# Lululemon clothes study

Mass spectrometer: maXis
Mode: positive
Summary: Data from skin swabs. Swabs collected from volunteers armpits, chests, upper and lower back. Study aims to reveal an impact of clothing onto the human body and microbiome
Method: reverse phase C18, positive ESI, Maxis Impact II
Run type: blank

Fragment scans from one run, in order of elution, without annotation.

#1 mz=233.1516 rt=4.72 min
peaks = [(95.0435, 0.23), (97.0674, 0.06), (134.1049, 0.26), (167.1046, 0.21), (171.1056, 0.16), (171.1916, 0.12), (178.0572, 0.25), (190.1282, 0.22), (197.0854, 0.33), (206.1510, 0.21), (212.1065, 0.22), (216.8634, 0.24), (222.1506, 0.34), (233.1532, 1.00)]

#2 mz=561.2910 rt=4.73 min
peaks = [(125.0945, 0.22), (143.1044, 0.15), (147.1202, 0.15), (171.1134, 0.15), (185.0784, 0.24), (189.1129, 0.21), (189.1519, 0.16), (223.1416, 0.16), (227.1283, 1.00), (228.1292, 0.17), (245.1340, 0.20), (246.1444, 0.15), (267.1570, 0.19), (271.1432, 0.14), (355.1816, 0.15), (373.1887, 0.27), (385.2231, 0.20), (397.2208, 0.66), (403.2025, 0.16), (416.2407, 0.28), (525.2778, 0.23), (525.3381, 0.15), (541.4016, 0.15), (543.2803, 0.23), (559.2377, 0.16), (559.2970, 0.22), (559.3275, 0.27), (559.3718, 0.15)]

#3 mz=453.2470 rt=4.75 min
peaks = [(96.0850, 0.14), (99.0426, 0.15), (107.0822, 0.13), (113.1016, 0.14), (120.0895, 0.13), (121.0626, 0.18), (123.1178, 0.14), (167.0763, 0.14), (198.1357, 0.14), (216.1045, 0.12), (221.1218, 0.14), (244.1603, 0.13), (263.1540, 0.18), (265.1592, 0.14), (282.1864, 0.14), (295.2113, 0.12), (299.1714, 0.12), (309.1844, 0.23), (326.2032, 0.12), (375.2080, 0.13), (416.2565, 0.15), (417.2200, 0.17), (443.2195, 0.15), (444.6839, 0.17), (451.2346, 0.37), (451.2699, 0.49), (451.3004, 0.25), (453.2465, 1.00)]

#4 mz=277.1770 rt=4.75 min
peaks = [(109.0655, 0.12), (125.0923, 0.16), (153.0879, 0.15), (160.9883, 0.09), (163.1509, 0.16), (165.0873, 0.08), (167.0428, 0.10), (175.0064, 0.11), (175.1487, 0.11), (177.0886, 0.10), (183.1043, 0.13), (189.1355, 0.14), (193.0723, 0.13), (201.1211, 0.14), (201.1550, 0.11), (205.1600, 0.20), (209.0808, 0.14), (209.1412, 0.13), (215.0139, 0.10), (217.0746, 0.09), (217.1392, 0.11), (227.1292, 0.12), (243.0413, 0.14), (247.0941, 0.11), (259.1554, 0.12), (261.0600, 0.16), (261.1469, 0.10), (277.1760, 1.00)]

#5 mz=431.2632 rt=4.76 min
peaks = [(97.0655, 0.56), (119.0833, 0.55), (133.1093, 0.58), (187.1306, 0.53), (189.0506, 0.69), (191.1000, 0.98), (195.1449, 0.50), (209.1153, 0.65), (217.1098, 0.50), (220.0954, 0.55), (227.0842, 0.50), (227.1261, 0.69), (244.1790, 0.50), (247.1348, 0.50), (273.0551, 0.52), (277.0949, 0.52), (289.1639, 0.50), (301.2175, 0.56), (317.1631, 0.56), (328.1447, 0.63), (340.1317, 0.50), (359.2530, 0.56), (404.2046, 0.55), (413.1783, 0.61), (413.2623, 1.00), (414.2396, 0.71), (429.1947, 0.71), (429.2402, 0.52)]

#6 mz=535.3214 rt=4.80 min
peaks = [(109.0636, 0.12), (151.1110, 0.14), (153.1004, 0.13), (159.1241, 0.14), (187.1090, 0.12), (231.1206, 0.20), (243.1192, 0.12), (245.1386, 0.18), (277.1744, 0.13), (285.1552, 0.13), (295.1654, 0.12), (307.1274, 0.15), (349.2161, 0.13), (353.2388, 0.13), (366.6822, 0.13), (379.2217, 0.13), (389.2437, 0.14), (419.2404, 0.26), (419.2677, 0.17), (435.2483, 0.16), (457.7812, 0.12), (463.3179, 0.13), (476.2875, 0.15), (477.2868, 0.21), (517.3225, 0.19), (533.2765, 0.29), (533.3101, 0.62), (535.3248, 1.00)]

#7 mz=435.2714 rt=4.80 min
peaks = [(175.1647, 0.25), (176.0885, 0.20), (178.1239, 0.17), (190.0945, 0.20), (193.0863, 0.18), (203.0634, 0.20), (209.0768, 0.17), (209.1041, 0.21), (213.1290, 0.18), (223.0928, 0.21), (227.0545, 0.18), (231.1327, 0.17), (233.0927, 0.21), (253.1098, 0.22), (259.0896, 0.21), (263.1495, 0.19), (319.1720, 0.18), (343.2538, 0.22), (346.1118, 0.23), (350.1210, 0.21), (395.1952, 0.18), (399.2471, 0.18), (401.2253, 0.22), (424.2013, 0.19), (425.1862, 0.23), (433.2158, 0.18), (433.2574, 1.00), (435.2708, 0.79)]

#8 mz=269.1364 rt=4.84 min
peaks = [(97.0654, 0.07), (111.1174, 0.05), (128.0834, 0.06), (142.0462, 0.04), (147.1178, 0.06), (148.1098, 0.07), (151.1107, 0.09), (153.0730, 0.06), (155.0703, 0.07), (163.1076, 0.02), (165.0923, 0.07), (183.0880, 0.06), (188.1180, 0.04), (193.1940, 0.05), (205.1257, 0.06), (205.1600, 0.05), (217.1567, 0.04), (231.0355, 0.09), (249.1519, 0.05), (250.2218, 0.06), (253.0555, 0.05), (259.1360, 0.06), (263.0813, 0.08), (266.8090, 0.04), (267.1149, 0.07), (269.1355, 1.00)]

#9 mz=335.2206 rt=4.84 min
peaks = [(99.0413, 0.07), (99.0810, 0.06), (109.0634, 0.07), (111.0757, 0.07), (133.1012, 0.06), (137.0753, 0.06), (145.1053, 0.07), (147.1202, 0.07), (169.1211, 0.06), (184.0702, 0.06), (217.0481, 0.06), (219.1038, 0.09), (229.1927, 0.08), (239.0558, 0.06), (243.0599, 0.06), (244.8421, 0.07), (246.0933, 0.08), (248.2129, 0.06), (257.1267, 0.06), (263.0748, 0.06), (271.0710, 0.06), (279.0804, 0.07), (279.1902, 0.07), (290.1128, 0.07), (311.1694, 0.07), (318.0939, 0.07), (333.1632, 0.06), (335.2189, 1.00)]

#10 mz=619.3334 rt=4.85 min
peaks = [(143.1044, 0.54), (157.0881, 0.53), (171.1030, 0.54), (189.1074, 0.66), (189.1437, 0.49), (227.1267, 0.89), (245.1351, 0.53), (251.1307, 0.54), (281.1902, 0.60), (283.1271, 0.50), (335.2225, 0.71), (364.2108, 0.69), (379.1683, 0.51), (393.2232, 0.56), (410.2244, 0.63), (411.2455, 0.61), (412.2355, 0.59), (415.2287, 0.60), (423.2168, 0.51), (431.2219, 0.84), (455.2090, 0.59), (503.2991, 0.71), (555.3172, 0.70), (563.4013, 0.53), (565.3487, 0.53), (566.2173, 0.59), (617.3591, 0.97), (619.3389, 1.00)]

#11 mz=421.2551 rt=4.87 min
peaks = [(101.0231, 0.07), (126.0920, 0.06), (151.0764, 0.06), (170.0937, 0.05), (197.0998, 0.06), (217.1156, 0.06), (222.0900, 0.06), (247.1284, 0.07), (260.1404, 0.05), (265.1364, 0.09), (277.1043, 0.05), (287.1456, 0.06), (290.1704, 0.06), (305.1460, 0.05), (306.1627, 0.06), (314.2120, 0.06), (341.2490, 0.06), (343.1757, 0.06), (367.1049, 0.05), (367.2566, 0.07), (383.2626, 0.05), (385.2301, 0.06), (387.2575, 0.06), (401.2589, 0.08), (405.2460, 0.06), (419.2094, 0.10), (419.2430, 0.16), (421.2551, 1.00)]

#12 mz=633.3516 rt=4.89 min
peaks = [(97.0992, 0.18), (163.1123, 0.22), (169.1192, 0.21), (179.1055, 0.27), (215.1345, 0.23), (227.1283, 0.42), (245.1375, 0.19), (253.1431, 0.23), (258.1154, 0.22), (287.1671, 0.22), (293.2079, 0.18), (309.1733, 0.20), (333.1733, 0.18), (338.6727, 0.24), (347.2138, 0.19), (377.1908, 0.29), (419.2446, 0.19), (427.2370, 0.54), (435.2427, 0.27), (459.2534, 0.20), (519.2559, 0.22), (596.3099, 0.21), (598.3245, 0.19), (601.2677, 0.20), (616.3499, 0.23), (617.3337, 0.32), (631.3378, 0.38), (633.3597, 1.00)]

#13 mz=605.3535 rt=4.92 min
peaks = [(97.0657, 0.45), (123.0981, 0.33), (125.0902, 0.39), (170.1169, 0.65), (171.0959, 0.59), (184.0814, 0.31), (189.0537, 0.33), (189.0921, 0.58), (189.1105, 0.45), (219.1014, 0.36), (227.1263, 1.00), (245.1429, 0.55), (271.1044, 0.35), (335.1812, 0.35), (369.2318, 0.31), (399.1974, 0.40), (421.1800, 0.34), (432.2582, 0.39), (433.2359, 0.31), (567.2997, 0.39), (585.3350, 0.36), (587.3403, 0.80), (589.3706, 0.50), (590.4072, 0.38), (602.3727, 0.34), (603.3146, 0.43), (603.3532, 0.44), (603.3849, 0.68)]

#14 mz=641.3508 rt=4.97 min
peaks = [(109.1047, 0.17), (209.1551, 0.19), (221.1864, 0.16), (227.1281, 0.29), (227.1586, 0.35), (244.2592, 0.25), (245.1308, 0.18), (285.1776, 0.16), (304.6759, 0.20), (339.1655, 0.16), (343.1849, 0.18), (351.1712, 0.17), (374.6517, 0.18), (403.7432, 0.18), (415.2296, 0.16), (423.2608, 0.18), (426.2776, 0.18), (473.2428, 0.24), (475.2551, 0.18), (484.2362, 0.28), (567.2852, 0.19), (595.3319, 0.18), (607.3121, 0.19), (626.3116, 0.19), (638.3545, 0.25), (638.4015, 0.21), (639.3358, 0.53), (641.3461, 1.00)]

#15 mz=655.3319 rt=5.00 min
peaks = [(95.0861, 0.20), (109.1007, 0.12), (151.1179, 0.12), (157.1004, 0.11), (184.0736, 0.20), (187.1086, 0.11), (211.0953, 0.13), (264.1804, 0.12), (291.1208, 0.11), (311.1185, 0.12), (352.2100, 0.13), (353.1000, 0.11), (395.2219, 0.11), (415.1718, 0.12), (421.2253, 0.12), (438.2021, 0.17), (443.2632, 0.14), (468.2787, 0.11), (481.3663, 0.11), (498.2462, 0.11), (512.2509, 0.11), (553.2228, 0.12), (637.3552, 0.13), (652.3339, 0.15), (652.3677, 0.14), (652.4005, 0.13), (653.3530, 0.25), (655.3305, 1.00)]

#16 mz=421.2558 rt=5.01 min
peaks = [(135.0797, 0.13), (149.0831, 0.17), (171.1132, 0.15), (187.0731, 0.14), (190.0676, 0.18), (199.1487, 0.13), (201.1386, 0.13), (217.0890, 0.18), (223.1318, 0.18), (229.0357, 0.15), (239.0587, 0.14), (245.0632, 0.18), (249.1423, 0.14), (259.1487, 0.14), (272.2097, 0.16), (287.1960, 0.15), (305.1945, 0.13), (309.2330, 0.14), (319.1377, 0.17), (322.2189, 0.13), (344.1797, 0.13), (349.2450, 0.15), (363.2002, 0.14), (401.2068, 0.15), (419.2039, 0.23), (419.2427, 0.41), (419.2763, 0.23), (421.2554, 1.00)]

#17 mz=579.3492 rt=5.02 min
peaks = [(97.0477, 0.18), (123.0796, 0.18), (179.1044, 0.19), (183.1148, 0.17), (185.0817, 0.19), (199.1150, 0.17), (202.1473, 0.17), (223.1309, 0.22), (236.1700, 0.19), (245.1389, 0.19), (249.1956, 0.20), (251.1549, 0.21), (267.1570, 0.22), (279.1277, 0.18), (279.2232, 0.18), (295.1510, 0.19), (311.1446, 0.18), (337.1933, 0.19), (351.1866, 0.19), (365.1879, 0.18), (479.3368, 0.20), (485.3023, 0.19), (520.3204, 0.18), (545.3723, 0.24), (561.3313, 0.20), (576.3793, 0.26), (577.3306, 0.59), (579.3463, 1.00)]

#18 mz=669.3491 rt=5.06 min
peaks = [(170.1117, 0.22), (176.0985, 0.24), (181.1245, 0.22), (184.0736, 0.34), (185.0737, 0.24), (213.1313, 0.32), (215.1204, 0.24), (223.1322, 0.27), (227.1246, 0.32), (236.1699, 0.22), (245.1365, 0.24), (251.1302, 0.35), (252.1278, 0.25), (287.1099, 0.22), (375.2614, 0.22), (463.2517, 0.22), (463.2929, 0.27), (479.2319, 0.22), (481.2481, 0.23), (489.2398, 0.32), (499.2644, 0.32), (613.3027, 0.31), (634.4091, 0.30), (666.3900, 0.44), (667.3416, 0.80), (667.3488, 0.79), (667.4224, 0.26), (669.3416, 1.00)]

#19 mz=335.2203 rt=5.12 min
peaks = [(113.0953, 0.19), (123.0803, 0.19), (137.0965, 0.22), (148.0906, 0.16), (149.0956, 0.19), (161.1300, 0.16), (175.1515, 0.17), (177.0278, 0.19), (189.1165, 0.16), (191.0549, 0.14), (197.1448, 0.27), (201.1261, 0.19), (217.1628, 0.16), (219.0657, 0.14), (220.1399, 0.14), (233.2233, 0.17), (239.0592, 0.19), (243.0539, 0.19), (251.1238, 0.22), (255.1287, 0.15), (265.0556, 0.16), (294.2081, 0.19), (304.0967, 0.18), (313.1578, 0.20), (319.1938, 0.21), (319.2238, 0.15), (333.1483, 0.21), (335.2184, 1.00)]

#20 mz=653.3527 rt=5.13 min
peaks = [(171.0823, 0.24), (179.1053, 0.23), (186.1051, 0.18), (207.1360, 0.20), (227.1308, 0.25), (267.1226, 0.20), (267.1543, 0.20), (271.1861, 0.19), (277.1776, 0.21), (291.1564, 0.25), (293.1706, 0.18), (299.2060, 0.20), (317.1669, 0.26), (319.1917, 0.19), (325.1360, 0.22), (330.2117, 0.24), (335.1847, 0.20), (337.2330, 0.18), (342.1624, 0.18), (352.1434, 0.20), (359.1928, 0.19), (397.2047, 0.22), (419.2322, 0.19), (437.2295, 0.21), (449.2524, 0.35), (467.2245, 0.21), (651.3618, 0.48), (653.3475, 1.00)]

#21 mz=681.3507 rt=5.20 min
peaks = [(99.0435, 0.10), (145.0984, 0.11), (169.0852, 0.10), (181.0810, 0.11), (184.0722, 0.27), (217.1659, 0.10), (227.1866, 0.10), (229.1600, 0.09), (231.2115, 0.11), (249.0738, 0.10), (267.1199, 0.14), (281.2142, 0.11), (283.1545, 0.10), (335.1501, 0.10), (394.1983, 0.10), (415.2420, 0.10), (440.2275, 0.12), (453.1838, 0.10), (470.2775, 0.10), (471.1719, 0.12), (493.2384, 0.17), (495.2501, 0.10), (511.3329, 0.12), (623.3647, 0.10), (643.3287, 0.10), (678.3600, 0.10), (679.4045, 0.26), (681.3470, 1.00)]

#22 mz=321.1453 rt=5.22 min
peaks = [(97.1030, 0.17), (101.0554, 0.16), (123.1161, 0.14), (125.0956, 0.54), (151.1503, 0.15), (171.1029, 0.40), (181.0436, 0.16), (183.0319, 0.16), (189.0401, 0.13), (189.1103, 0.28), (190.1242, 0.15), (191.0356, 0.13), (203.1459, 0.17), (209.0476, 0.36), (227.0622, 0.34), (243.1878, 0.16), (245.0681, 0.51), (246.0734, 0.22), (260.1700, 0.14), (263.0805, 1.00), (264.0815, 0.15), (270.1184, 0.14), (281.0641, 0.16), (281.0922, 0.28), (301.0901, 0.23), (313.1406, 0.14), (319.2064, 0.15), (321.1463, 0.87)]

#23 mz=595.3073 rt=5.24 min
peaks = [(125.0947, 0.29), (140.0763, 0.15), (145.0960, 0.15), (157.0959, 0.15), (165.0952, 0.16), (185.0662, 0.15), (189.1084, 0.16), (195.1062, 0.15), (223.0988, 0.15), (225.1112, 0.17), (234.2496, 0.15), (237.1572, 0.15), (239.1209, 0.15), (251.1998, 0.17), (279.1596, 0.21), (283.1846, 0.21), (284.1741, 0.15), (307.1048, 0.15), (335.2212, 0.21), (363.1709, 0.15), (392.3224, 0.15), (407.2307, 0.19), (496.3423, 0.15), (519.2938, 0.17), (560.3481, 0.18), (593.2926, 0.37), (593.3382, 0.55), (595.3101, 1.00)]

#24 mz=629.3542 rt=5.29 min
peaks = [(143.1037, 0.44), (149.0954, 0.45), (165.0923, 0.35), (171.1048, 0.43), (179.1057, 0.27), (181.1144, 0.27), (189.1150, 0.28), (213.1024, 0.29), (213.1257, 0.27), (213.1635, 0.28), (228.1312, 0.34), (245.1394, 0.42), (295.1874, 0.40), (299.1502, 0.41), (359.1736, 0.27), (369.2274, 0.75), (370.2338, 0.30), (387.2422, 0.58), (389.2365, 0.35), (415.2168, 0.32), (441.2577, 0.34), (469.2470, 0.58), (473.2525, 0.30), (611.3471, 1.00), (612.3462, 0.49), (627.3358, 0.53), (627.3745, 0.45), (627.3817, 0.30)]

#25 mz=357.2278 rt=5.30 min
peaks = [(105.0395, 0.21), (107.0616, 0.17), (127.1125, 0.17), (129.0837, 0.18), (133.0645, 0.43), (151.1132, 0.20), (157.0831, 0.18), (169.1004, 0.18), (170.0781, 0.18), (175.0959, 0.54), (176.1146, 0.17), (177.0991, 0.23), (183.1015, 0.21), (189.0889, 0.21), (195.0985, 0.17), (223.0984, 0.20), (240.1625, 0.17), (261.0921, 0.23), (276.1207, 0.20), (291.0735, 0.25), (291.1984, 0.17), (293.1805, 0.21), (293.2106, 0.18), (305.1774, 0.20), (315.1765, 0.17), (326.1743, 0.22), (336.1875, 0.17), (357.2258, 1.00)]

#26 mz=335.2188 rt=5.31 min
peaks = [(107.0883, 0.09), (114.1161, 0.09), (119.0855, 0.13), (120.0807, 0.09), (125.0989, 0.11), (134.0610, 0.11), (135.0775, 0.16), (151.1132, 0.12), (163.1152, 0.09), (187.1550, 0.11), (191.1098, 0.12), (191.1538, 0.13), (209.0490, 0.09), (219.1392, 0.09), (229.1595, 0.12), (231.1444, 0.09), (231.1656, 0.10), (235.0575, 0.09), (257.1107, 0.10), (263.0554, 0.12), (263.1015, 0.09), (265.1396, 0.16), (268.1411, 0.10), (276.1637, 0.10), (297.1081, 0.09), (298.1663, 0.14), (304.1241, 0.11), (335.2208, 1.00)]

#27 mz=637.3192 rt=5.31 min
peaks = [(109.1029, 0.25), (157.1030, 0.15), (167.0402, 0.17), (173.0649, 0.14), (177.0885, 0.14), (201.0871, 0.15), (205.1229, 0.14), (265.1850, 0.14), (267.1019, 0.14), (333.2058, 0.17), (335.1811, 0.18), (335.2206, 0.18), (337.1960, 0.15), (379.2498, 0.15), (393.2255, 0.15), (413.1539, 0.17), (435.1895, 0.14), (437.2139, 0.14), (463.2874, 0.16), (541.7697, 0.17), (617.3680, 0.26), (619.3435, 0.14), (622.3621, 0.17), (634.3611, 0.31), (634.4514, 0.14), (635.3647, 0.42), (635.5320, 0.16), (637.3198, 1.00)]

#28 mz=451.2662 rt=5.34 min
peaks = [(99.0473, 0.17), (113.0952, 0.16), (124.0409, 0.14), (149.1392, 0.14), (150.9492, 0.13), (159.1138, 0.14), (163.1096, 0.14), (171.0821, 0.15), (179.1083, 0.13), (183.1473, 0.16), (202.0909, 0.17), (211.0918, 0.30), (217.1537, 0.13), (255.1888, 0.13), (263.1104, 0.13), (263.1593, 0.52), (264.1415, 0.14), (265.1461, 0.14), (301.0998, 0.14), (305.1147, 0.13), (317.6668, 0.16), (367.1889, 0.16), (375.2696, 0.20), (431.3033, 0.14), (449.1833, 0.13), (449.2497, 0.26), (449.2910, 0.37), (451.2660, 1.00)]

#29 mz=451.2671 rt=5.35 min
peaks = [(95.0841, 0.18), (125.0587, 0.17), (127.1137, 0.21), (149.0613, 0.21), (151.1106, 0.18), (153.0937, 0.18), (162.0892, 0.18), (163.0617, 0.22), (167.1018, 0.18), (179.1109, 0.17), (183.1175, 0.23), (187.1086, 0.19), (195.1246, 0.17), (202.1650, 0.19), (210.1502, 0.16), (211.0941, 0.24), (213.0849, 0.16), (249.0825, 0.25), (263.1630, 0.74), (313.1360, 0.18), (334.2075, 0.18), (367.1543, 0.21), (397.2794, 0.19), (417.2602, 0.18), (431.3755, 0.17), (449.2531, 0.40), (449.2865, 0.28), (451.2641, 1.00)]

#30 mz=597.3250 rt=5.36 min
peaks = [(121.0690, 0.25), (125.0953, 0.27), (137.0903, 0.43), (143.1019, 0.48), (156.1036, 0.28), (159.0735, 0.24), (175.1143, 0.24), (183.0960, 0.25), (189.1179, 0.39), (227.1301, 0.65), (229.1443, 0.33), (238.1512, 0.26), (245.1395, 0.43), (257.0244, 0.27), (265.1427, 0.33), (268.1964, 0.32), (271.1198, 0.26), (283.1510, 0.91), (307.1564, 0.41), (337.1050, 0.45), (379.2340, 0.30), (394.7154, 0.30), (425.2502, 0.26), (442.2468, 0.30), (456.1879, 0.29), (594.3336, 0.36), (595.3168, 1.00), (597.3271, 0.86)]
